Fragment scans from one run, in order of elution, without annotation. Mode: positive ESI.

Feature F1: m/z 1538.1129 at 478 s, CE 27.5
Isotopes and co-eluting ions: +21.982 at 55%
184.074 100
125.000 3

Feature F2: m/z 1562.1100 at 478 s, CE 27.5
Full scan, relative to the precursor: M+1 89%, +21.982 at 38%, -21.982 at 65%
184.074 100
146.982 10
596.480 7
621.489 7
622.493 7
780.555 4
198.089 4
595.468 4
778.541 3
720.469 3
805.561 3
125.000 3
1017.594 2
719.476 2
623.494 2
1037.335 2
1102.674 2
803.872 2

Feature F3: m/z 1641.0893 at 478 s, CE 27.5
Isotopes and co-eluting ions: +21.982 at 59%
184.074 100
125.000 4
621.485 3
185.077 3
146.982 3

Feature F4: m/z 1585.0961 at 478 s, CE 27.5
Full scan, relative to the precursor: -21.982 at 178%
621.487 100
619.471 74
146.982 60
620.481 46
745.482 40
804.555 29
184.074 26
622.489 21
805.562 17
802.536 16
746.481 13
496.368 12
354.210 11
236.892 10
397.263 10
246.533 10
183.140 9
168.631 8

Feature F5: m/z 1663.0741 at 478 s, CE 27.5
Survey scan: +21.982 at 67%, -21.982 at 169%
621.487 100
146.982 53
622.489 52
745.474 42
184.073 37
804.551 33
746.488 19
599.507 19
507.524 17
805.555 16
595.476 15
563.642 10
507.789 10
779.579 10
752.880 9
503.784 8
390.110 8
547.934 7
316.723 7
487.336 7
384.031 7
233.515 6
215.046 6
153.219 6
227.478 5
131.123 4

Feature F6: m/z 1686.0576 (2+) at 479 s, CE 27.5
621.487 100
804.556 70
745.485 60
805.554 53
622.492 42
746.491 30
599.504 20
2037.472 15
600.514 13
651.723 10
259.174 9
498.114 9
297.332 7
350.206 7

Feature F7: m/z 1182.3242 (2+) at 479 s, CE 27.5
621.490 100
804.555 55
595.470 49
745.485 47
719.466 38
622.491 33
599.508 25
805.565 22
746.482 17
596.477 16
778.545 15
779.540 12
806.569 9
543.460 7
365.715 7
228.967 6
314.204 6
294.321 6
371.177 6
260.320 5
203.192 5
172.680 5
182.537 4

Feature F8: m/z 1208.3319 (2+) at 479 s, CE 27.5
621.488 100
645.487 56
622.492 48
745.481 39
746.483 34
804.559 31
805.561 31
646.496 28
828.561 22
769.489 22
599.507 17
770.490 16
940.205 15
369.010 13
354.237 11
547.690 11
336.283 11
171.858 10
187.395 10

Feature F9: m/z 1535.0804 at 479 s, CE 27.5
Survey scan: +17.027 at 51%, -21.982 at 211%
146.982 100
570.457 57
1457.598 54
184.074 50
621.485 44
778.554 44
242.194 38
249.175 38

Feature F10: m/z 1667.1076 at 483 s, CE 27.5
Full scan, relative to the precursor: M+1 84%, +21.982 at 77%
184.074 100
871.815 8
1352.014 7
146.982 7
922.874 6
691.158 6
432.184 5
283.847 4
247.675 4
177.309 4
218.002 4
257.627 4
250.412 4
202.477 4
182.778 4

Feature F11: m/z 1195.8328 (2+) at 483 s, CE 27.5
621.486 100
804.554 57
745.481 50
622.490 28
805.562 17
599.505 17
746.485 12
600.509 7
1679.042 7
420.146 6
200.657 5
196.957 4
182.331 4

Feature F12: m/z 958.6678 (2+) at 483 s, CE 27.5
309.280 100
310.283 15
133.086 11
309.245 7
983.745 6
635.505 5
1471.004 5
658.735 5
597.771 5
1551.212 5
177.112 4
272.406 4
353.310 4
280.784 4
154.527 3

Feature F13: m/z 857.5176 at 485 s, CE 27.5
184.074 100
283.020 17
185.078 10
86.097 5
575.506 2

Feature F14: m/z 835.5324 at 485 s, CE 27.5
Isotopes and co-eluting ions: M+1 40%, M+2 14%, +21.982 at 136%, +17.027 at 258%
184.074 100
185.078 31
186.078 18
575.504 7
86.097 6
91.949 4
313.275 4
309.282 3
95.086 3
468.079 2
187.082 2

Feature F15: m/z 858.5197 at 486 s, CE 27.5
184.074 100
283.020 29
185.078 21
186.079 8
284.023 6
86.097 5
576.507 3
598.491 2

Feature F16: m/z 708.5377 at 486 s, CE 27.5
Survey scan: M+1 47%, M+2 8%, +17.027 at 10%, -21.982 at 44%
708.541 100
91.950 9
184.075 7
647.187 2
201.190 2
177.850 2
90.917 2

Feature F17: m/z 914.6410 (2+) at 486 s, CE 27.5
309.280 100
310.283 19
133.087 12
914.633 7
177.113 4
1612.937 4
1819.692 3
525.166 3
531.411 3
283.179 3
617.726 2
228.424 2
280.324 2
315.922 2

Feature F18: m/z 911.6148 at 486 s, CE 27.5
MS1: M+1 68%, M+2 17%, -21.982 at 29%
911.617 100
91.951 20
89.060 12
309.281 10
133.087 5
267.967 4

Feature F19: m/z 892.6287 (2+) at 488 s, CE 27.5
309.280 100
310.283 17
133.086 13
309.315 6
1680.320 4
867.930 4
934.098 4
1193.117 4
1066.427 4
779.185 3
177.113 3
201.049 2
178.083 2
155.070 2
179.112 2

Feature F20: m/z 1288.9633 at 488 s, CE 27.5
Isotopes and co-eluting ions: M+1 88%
621.484 100
146.982 71
91.951 60
745.482 36
1151.361 23
1091.887 22
621.399 20
555.035 19
219.174 16

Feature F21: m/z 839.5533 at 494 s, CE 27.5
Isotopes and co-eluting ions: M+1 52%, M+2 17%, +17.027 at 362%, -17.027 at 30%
91.948 100
91.954 88
146.982 79
184.074 77
596.465 50
167.892 49
555.765 47
65.051 43

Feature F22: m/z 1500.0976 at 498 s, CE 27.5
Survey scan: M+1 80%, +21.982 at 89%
184.074 100
744.547 4
1480.729 3
950.659 3
1422.124 3
756.548 3
224.446 2
1145.386 2
129.953 2
558.347 2

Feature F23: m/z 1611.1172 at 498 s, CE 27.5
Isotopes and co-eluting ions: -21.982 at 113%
146.982 100
645.486 94
595.474 72
621.490 54
671.508 49
646.498 40
769.477 35
828.571 32
596.479 30
805.555 29
622.489 28
672.504 25
184.073 25
1311.573 24
390.957 21
339.985 20
746.500 19
301.694 16
313.113 15
133.800 11
112.506 9

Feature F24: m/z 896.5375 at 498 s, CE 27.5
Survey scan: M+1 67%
645.487 100
146.982 41
769.483 39
86.097 29
623.507 13
828.549 13
91.952 10
645.379 4
513.241 4
309.279 3
89.060 3
161.821 3
67.054 2
133.910 2

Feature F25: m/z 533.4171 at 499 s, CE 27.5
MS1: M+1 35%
533.422 100
91.954 33
91.948 18
431.912 12
166.971 12
509.255 11
55.969 10

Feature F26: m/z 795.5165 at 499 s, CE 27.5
184.074 100
185.078 13
86.097 7
162.956 5
91.950 2

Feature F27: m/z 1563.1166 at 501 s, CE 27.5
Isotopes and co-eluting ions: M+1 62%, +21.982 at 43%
184.074 100
185.078 6
125.000 3

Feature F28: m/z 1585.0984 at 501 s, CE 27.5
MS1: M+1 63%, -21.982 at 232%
645.488 100
646.490 78
146.982 64
595.472 51
769.480 44
770.480 31
596.474 30
829.554 25
828.558 21
542.493 20
719.465 19
184.074 18
647.502 17
778.537 15
543.501 15
779.545 15
666.489 14
720.471 13
667.492 13
198.089 12
623.509 9
648.504 8
624.514 7
830.565 7
573.495 6
725.564 6
771.498 5
668.493 5
513.238 4
675.686 3
285.186 3
242.530 3
145.354 2

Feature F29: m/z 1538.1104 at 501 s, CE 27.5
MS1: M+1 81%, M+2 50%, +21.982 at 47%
184.074 100
542.495 4
125.000 3
666.483 3
1090.493 3
627.075 2

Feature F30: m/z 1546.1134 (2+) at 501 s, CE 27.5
666.486 100
646.492 46
542.495 46
645.490 46
828.550 44
778.521 42
769.478 36
667.497 35
543.502 33
725.560 30
1688.732 28
928.110 28
596.473 23
282.252 21
309.239 18

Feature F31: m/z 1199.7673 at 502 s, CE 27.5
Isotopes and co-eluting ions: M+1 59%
91.950 100
1199.774 48
91.956 35
491.115 25
534.031 23
434.134 22

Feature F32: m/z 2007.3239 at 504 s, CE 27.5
645.493 100
769.474 72
646.493 68
184.074 54
542.490 44
1050.135 39
1635.640 39
1416.644 36
1193.937 35
371.695 29
306.868 29
232.707 24
328.747 24
233.415 23
157.641 22
186.307 22
163.423 19
141.291 19
146.982 18

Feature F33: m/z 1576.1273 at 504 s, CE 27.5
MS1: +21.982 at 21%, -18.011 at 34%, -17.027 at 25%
184.074 100
125.000 3
1069.013 2

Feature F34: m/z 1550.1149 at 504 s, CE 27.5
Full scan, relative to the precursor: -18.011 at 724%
184.074 100
185.077 6
125.000 3
1294.540 2
1076.786 2
710.066 2
542.495 2

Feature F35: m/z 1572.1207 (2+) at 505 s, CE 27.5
645.488 100
828.556 70
769.481 65
666.489 42
542.495 40
829.560 31
725.566 29
806.573 27
646.492 24
667.494 20
623.506 13
770.488 13
766.548 11
804.551 10
550.333 9
2142.186 9
478.334 8
707.462 7
479.336 7
617.599 7
1125.712 7
668.173 7
460.208 7
479.211 7
943.132 7
433.679 6
331.855 6
310.076 6
327.749 6
343.196 5
266.813 5
335.324 5

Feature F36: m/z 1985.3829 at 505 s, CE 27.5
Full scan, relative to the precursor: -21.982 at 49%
184.074 100
645.487 54
828.562 20
666.491 20
542.497 18
769.485 15
146.982 9
1694.596 7
725.565 7
760.862 6
606.721 6
421.251 6
198.090 6
369.658 6
313.225 5
244.482 5
247.350 4
160.795 4
185.078 4
216.796 4

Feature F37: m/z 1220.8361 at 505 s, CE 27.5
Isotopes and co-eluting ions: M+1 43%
91.952 100
184.075 33
507.760 14
769.481 12
507.692 12
490.243 11
128.844 11
357.236 10
233.847 10
398.062 10
319.894 10
133.086 9
160.151 8

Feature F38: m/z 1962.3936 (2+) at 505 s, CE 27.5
645.486 100
828.557 75
829.563 55
725.558 54
769.478 54
666.487 48
542.496 47
646.495 34
770.490 33
667.489 32
969.846 19
3687.638 19
595.474 18
1670.976 16
2069.256 16
1817.958 16
1453.968 15
726.577 13
504.221 11
325.633 11
361.265 11
413.599 11

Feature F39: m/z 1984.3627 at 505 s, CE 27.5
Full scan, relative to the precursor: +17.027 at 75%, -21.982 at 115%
184.074 100
645.490 14
542.496 13
1776.728 11
666.488 10
1546.369 8
1363.410 8
941.094 8
478.331 7
661.506 7
449.986 6
295.056 6
725.572 6
284.432 5
208.222 5

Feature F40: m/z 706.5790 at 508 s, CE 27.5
184.074 100
86.097 4

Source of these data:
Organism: Mus musculus
Acquired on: Thermo Q Exactive Orbitrap
Run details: material: blood plasma; medium: linoleic acid-enriched diet; treatment: vehicle; diet: LA; sample source: Plasma; chromatography: Reversed phase; Thermo Acclaim C30 (150 x 2.1mm,3um)
Data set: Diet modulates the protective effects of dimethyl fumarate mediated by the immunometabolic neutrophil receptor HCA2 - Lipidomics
